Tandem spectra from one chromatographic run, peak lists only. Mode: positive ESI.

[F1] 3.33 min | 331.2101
331.209		1.000
329.191		0.105
329.265		0.067
253.020		0.062
287.027		0.057
257.187		0.048
237.029		0.042
232.067		0.040
149.059		0.037
259.042		0.037

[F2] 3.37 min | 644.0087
644.016		1.000
602.031		0.119
624.982		0.108
548.985		0.105
601.520		0.098
187.138		0.085
512.903		0.085
504.405		0.081
198.940		0.078
603.018		0.078

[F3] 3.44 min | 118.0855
118.086		1.000
94.944		0.029

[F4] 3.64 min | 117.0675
117.069		1.000
115.056		0.443
76.036		0.349
94.941		0.151

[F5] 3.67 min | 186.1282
163.115		1.000
181.124		0.241
75.024		0.193
93.039		0.157
145.103		0.154
164.117		0.139
186.128		0.133
163.007		0.130
123.113		0.111
114.970		0.096

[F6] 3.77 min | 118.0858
118.085		1.000
115.055		0.048

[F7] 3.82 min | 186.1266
163.113		1.000
181.126		0.411
127.099		0.274
186.129		0.190
145.106		0.131
141.960		0.123
126.962		0.103
99.064		0.101
101.940		0.087
139.081		0.087

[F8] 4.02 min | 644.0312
391.202		1.000
269.166		0.825
245.943		0.775
131.007		0.700
506.796		0.700
255.003		0.650
548.640		0.625
491.057		0.600
295.002		0.575
432.017		0.575

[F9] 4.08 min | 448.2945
448.296		1.000
401.911		0.216
158.925		0.209
140.954		0.189
159.982		0.189
337.827		0.189
123.112		0.183
173.008		0.183
381.919		0.183
288.046		0.170

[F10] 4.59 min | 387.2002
387.199		1.000
371.235		0.101
341.200		0.095
295.082		0.082
282.062		0.077
288.914		0.077
232.034		0.075
206.076		0.072
212.905		0.072
266.932		0.072

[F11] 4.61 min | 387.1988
387.197		1.000
341.199		0.094
385.297		0.065
182.035		0.052
295.236		0.050
276.890		0.044
342.203		0.042
354.335		0.038
381.806		0.038
173.094		0.031

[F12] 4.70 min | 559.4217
117.089		1.000
541.396		0.361
233.171		0.325
348.006		0.229
448.100		0.217
534.284		0.211
297.877		0.205
227.135		0.193
289.173		0.181
358.072		0.169

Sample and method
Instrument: maXis
Study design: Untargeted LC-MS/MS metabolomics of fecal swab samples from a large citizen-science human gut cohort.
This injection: run type: blank
Data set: AmericanGut3K dataset
